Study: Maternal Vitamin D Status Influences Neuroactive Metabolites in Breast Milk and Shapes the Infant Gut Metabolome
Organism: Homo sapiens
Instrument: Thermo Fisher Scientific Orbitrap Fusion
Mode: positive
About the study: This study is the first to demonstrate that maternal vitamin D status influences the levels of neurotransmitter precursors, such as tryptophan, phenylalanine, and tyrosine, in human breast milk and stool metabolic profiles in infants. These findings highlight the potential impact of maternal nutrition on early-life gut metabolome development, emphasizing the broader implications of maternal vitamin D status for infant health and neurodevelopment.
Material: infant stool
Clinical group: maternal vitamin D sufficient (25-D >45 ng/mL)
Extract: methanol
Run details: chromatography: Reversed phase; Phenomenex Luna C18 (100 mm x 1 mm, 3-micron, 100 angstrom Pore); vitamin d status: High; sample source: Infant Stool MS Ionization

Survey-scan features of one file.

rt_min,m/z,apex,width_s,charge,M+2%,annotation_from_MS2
15.85,136.021,3.6e6,14,-,-,
15.96,337.198,2.7e5,8,1,-,
15.97,358.295,3.9e5,8,1,-,CAR 13:0; C20H39NO4 [M+H]+
16.02,186.956,4.0e5,12,-,-,
16.03,315.134,2.5e5,9,1,-,C17H19N2O4+
16.06,615.373,1.3e5,9,1,9,C32H55O11+
16.06,412.305,2.6e5,8,1,4,CAR 16:2;O; C23H41NO5 [M+H]+
16.14,370.295,2.4e5,11,1,3,C21H40NO4+
16.15,318.300,7.4e5,8,1,2,
16.23,303.058,2.7e5,90,1,-,
16.24,139.075,1.9e5,14,-,-,
16.34,358.205,1.7e5,9,1,5,C18H32NO4S+
16.34,355.263,1.4e5,39,1,-,C24H35O2+
16.38,344.189,3.2e5,9,1,5,
16.46,300.289,3.7e6,8,1,1,
16.46,282.279,8.8e5,8,1,2,C18H36NO+
16.49,115.112,2.9e5,4,-,-,
16.51,236.222,1.7e5,11,-,-,
16.52,115.112,3.3e5,6,1,-,C7H15O+
16.53,191.164,3.1e6,9,1,1,C10H23O3+
16.53,213.146,1.9e6,9,1,1,
16.53,290.081,2.0e5,9,1,-,
16.53,173.154,3.0e5,9,1,-,
16.57,552.335,3.7e5,9,1,5,
16.66,186.956,4.8e5,30,-,-,
16.74,302.305,6.5e5,9,1,2,
16.76,372.310,1.1e6,8,1,3,C21H42NO4+
16.78,186.956,4.9e5,9,1,1,
16.79,332.262,1.4e5,8,1,6,
16.81,158.961,4.9e5,447,-,-,
16.87,186.956,4.8e5,3,-,-,
16.89,113.964,1.9e5,141,-,-,
16.91,186.956,4.9e5,4,-,-,
16.96,186.956,4.9e5,2,-,-,
16.98,169.977,1.7e5,651,-,-,
17.03,629.388,1.3e5,10,-,-,
17.04,186.956,4.8e5,3,-,-,
17.05,343.295,7.0e5,8,1,2,C19H39N2O3+
17.09,186.956,4.9e5,19,-,-,
17.16,398.326,4.2e5,10,1,-,CAR 16:1; C23H43NO4 [M+H]+
17.17,373.273,2.3e5,9,1,5,
17.23,302.232,2.5e5,9,1,-,C16H32NO4+
17.24,403.320,3.7e5,9,1,5,C26H43O3+
17.24,421.331,2.2e5,9,1,5,C26H45O4+
17.24,385.310,2.1e5,9,1,4,
17.24,192.138,1.6e5,8,1,-,C12H18NO+
17.24,439.341,1.3e5,9,1,5,C26H47O5+
17.29,269.128,1.4e5,8,1,-,C16H17N2O2+
17.36,583.253,2.8e6,8,1,5,
17.38,583.756,7.5e5,8,-,-,
17.38,181.122,1.9e5,10,1,-,
17.43,186.956,4.9e5,7,-,-,
17.51,424.342,4.5e5,9,1,4,C25H46NO4+
17.52,186.956,4.5e5,12,-,-,
17.52,613.393,1.6e5,9,1,9,
17.55,453.357,2.3e5,8,1,-,
17.61,569.331,1.4e5,10,1,8,
17.62,391.284,8.7e5,11,1,3,C24H39O4+
17.62,402.358,1.9e5,9,1,4,C23H48NO4+
17.63,373.273,5.3e6,9,1,3,
17.63,355.263,2.0e6,9,1,3,
17.63,426.321,3.8e5,10,1,-,cholic acid; C24H40O5 [M+NH4]+
17.70,284.331,4.1e5,9,-,-,C19H42N+
17.70,158.154,3.4e5,10,1,-,
17.77,186.956,4.8e5,5,-,-,
17.83,613.393,1.4e5,23,-,-,
17.92,400.341,2.9e6,8,1,3,CAR 16:0; C23H45NO4 [M+H]+
17.94,249.206,1.4e5,10,1,-,C13H29O4+
17.95,186.956,4.7e5,7,-,-,
18.06,186.956,4.9e5,7,-,-,
18.14,186.956,5.0e5,7,-,-,
18.26,426.357,2.1e6,8,1,3,
18.26,583.254,8.2e5,10,1,6,
18.26,583.756,2.5e5,8,2,-,
18.27,186.956,4.8e5,6,-,-,
18.29,314.305,1.6e5,9,1,-,C19H40NO2+
18.39,186.956,4.8e5,2,-,-,
18.45,186.956,5.0e5,7,-,-,
18.45,111.020,2.5e5,245,-,-,
18.47,613.393,2.6e5,11,-,-,
18.61,186.956,4.7e5,10,-,-,
18.75,190.134,1.9e5,11,1,-,
18.75,186.956,4.7e5,13,-,-,
18.77,209.154,1.7e5,16,1,-,
18.84,430.389,1.6e5,9,1,5,
18.93,311.185,2.4e5,9,1,-,C17H27O5+
18.93,371.326,2.1e5,10,-,-,
18.93,548.430,1.7e5,9,1,-,C33H58NO5+
19.01,330.264,5.4e5,10,1,2,C18H36NO4+
19.04,327.008,9.4e5,11,1,95,
19.05,186.956,4.4e5,10,-,-,
19.05,331.002,3.0e5,11,1,-,
19.22,428.373,9.2e5,10,1,4,
19.23,421.317,8.7e5,18,1,4,
19.23,399.244,1.9e5,13,-,-,
19.23,235.602,1.6e5,10,-,-,
19.24,376.259,1.4e7,10,1,2,C21H34N3O3+
19.24,393.285,3.4e6,13,1,-,
19.24,236.106,1.6e5,10,-,-,
19.25,237.106,2.3e5,10,2,-,
19.27,398.241,7.6e5,13,-,-,
19.28,182.009,6.8e5,12,1,9,
19.34,186.956,4.0e5,9,-,-,
19.49,186.956,4.5e5,9,-,-,
19.62,186.956,4.6e5,57,-,-,
19.63,342.337,1.5e5,9,-,-,C21H44NO2+
19.70,415.211,1.5e5,10,1,4,
20.00,198.185,5.3e5,10,1,-,
20.10,357.278,2.4e6,10,1,3,
20.11,375.289,6.0e5,11,1,4,
20.37,244.227,1.3e5,10,-,-,NAE 12:0; C14H29NO2 [M+H]+
20.50,386.399,1.5e5,10,1,-,
20.56,111.020,2.7e5,116,-,-,
20.57,186.956,4.2e5,154,-,-,
20.68,111.020,2.7e5,8,-,-,
20.78,139.988,2.1e5,467,-,-,
21.02,136.022,1.7e5,2,-,-,
21.13,358.294,3.1e6,10,1,2,Thr-C16:0; C20H39NO4 [M+H]+
21.13,399.358,1.8e5,9,1,-,
21.27,111.020,2.7e5,7,-,-,
21.29,136.022,1.9e5,45,-,-,C7H6NS+
21.42,431.352,1.7e5,11,1,5,C28H47O3+
21.55,496.339,2.1e5,11,1,6,C24H51NO7P+
21.61,139.988,2.0e5,14,-,-,
21.71,384.311,3.4e5,13,1,-,C22H42NO4+
21.72,111.020,3.0e5,25,-,-,
21.86,136.022,1.7e5,8,-,-,
21.89,368.425,4.4e5,10,1,4,
21.92,454.292,2.2e5,10,-,-,LPE 16:0; C21H44NO7P [M+H]+
21.92,414.430,1.6e5,11,-,-,
21.96,136.022,1.6e5,12,-,-,
22.00,496.338,9.2e6,11,1,3,LPC 16:0; C24H50NO7P [M+H]+
22.00,297.147,2.4e5,13,-,-,
22.00,295.643,1.3e5,12,2,-,
22.28,136.022,1.6e5,16,-,-,
22.28,139.988,2.1e5,44,-,-,
22.39,267.172,2.6e5,10,-,-,
22.40,139.988,2.1e5,17,-,-,
22.47,111.020,3.1e5,48,-,-,
22.49,136.022,1.5e5,2,-,-,
22.50,211.180,1.8e5,11,1,-,
22.58,136.022,1.6e5,9,-,-,
22.61,111.020,2.9e5,6,-,-,
22.64,482.360,1.4e5,12,1,4,
22.67,235.169,3.0e5,12,-,-,
22.73,139.988,2.1e5,7,-,-,
22.75,136.022,1.6e5,35,-,-,
22.90,139.988,2.2e5,9,-,-,
22.96,111.020,3.2e5,19,-,-,
23.03,277.216,1.3e5,11,1,-,C18H29O2+
23.05,295.227,3.3e5,11,1,-,FA 18:3;O; C18H30O3 [M+H]+
23.05,139.988,2.1e5,7,-,-,
23.07,111.020,2.8e5,2,-,-,
23.16,111.020,3.1e5,9,-,-,
23.25,111.020,3.0e5,11,-,-,
23.38,295.227,2.7e5,10,1,2,
23.39,386.326,2.6e6,10,1,3,C22H44NO4+
23.42,136.022,1.4e5,7,-,-,
23.50,399.250,4.2e5,10,1,3,Tri(butoxyethyl)phosphate; C18H39O7P [M+H]+
23.50,111.020,3.1e5,7,-,-,
23.53,303.232,2.5e5,17,1,-,C20H31O2+
23.56,112.018,1.3e5,19,-,-,
23.61,136.022,1.4e5,17,-,-,
23.62,331.284,1.8e5,10,1,-,
23.72,313.143,1.9e5,11,1,-,C19H21O4+
23.82,111.020,3.3e5,22,-,-,
23.82,136.022,1.5e5,34,-,-,C7H6NS+
23.92,112.018,1.3e5,2,-,-,
24.04,111.020,3.2e5,6,-,-,
24.13,524.370,2.8e5,11,1,5,C26H55NO7P+
24.13,331.284,1.4e5,11,1,-,
24.13,111.020,3.2e5,9,-,-,
24.17,149.023,2.2e5,14,1,-,C8H5O3+
24.18,279.159,3.7e5,12,1,-,
24.22,564.426,2.7e5,11,1,8,
24.26,393.297,4.0e5,315,-,-,
24.30,111.020,3.4e5,8,-,-,
24.38,139.988,2.3e5,94,-,-,
24.43,111.020,3.5e5,8,-,-,
24.46,136.022,1.4e5,17,-,-,
24.56,482.323,7.7e5,11,1,-,
24.56,111.020,3.0e5,7,-,-,
24.61,526.377,2.5e5,13,-,-,
24.62,311.162,1.7e5,12,2,-,
24.64,524.369,6.8e6,12,1,-,LPC 18:0; C26H54NO7P [M+H]+
24.66,139.988,2.0e5,9,-,-,
24.67,111.020,2.9e5,10,-,-,
24.82,398.220,1.5e5,17,-,-,
24.83,283.263,1.6e7,11,1,1,C18H35O2+
24.83,601.539,2.2e6,8,1,9,
24.83,265.252,1.8e6,11,1,2,C18H33O+
24.83,247.242,3.1e5,11,1,-,
25.00,136.022,1.3e5,28,-,-,C7H6NS+
25.13,136.022,1.4e5,6,-,-,C7H6NS+
25.30,136.022,1.3e5,3,-,-,
25.32,112.018,1.3e5,7,-,-,
25.34,111.020,3.2e5,5,-,-,
25.35,466.329,1.8e5,12,1,-,
25.49,139.988,2.2e5,44,-,-,
25.52,111.020,3.1e5,2,-,-,
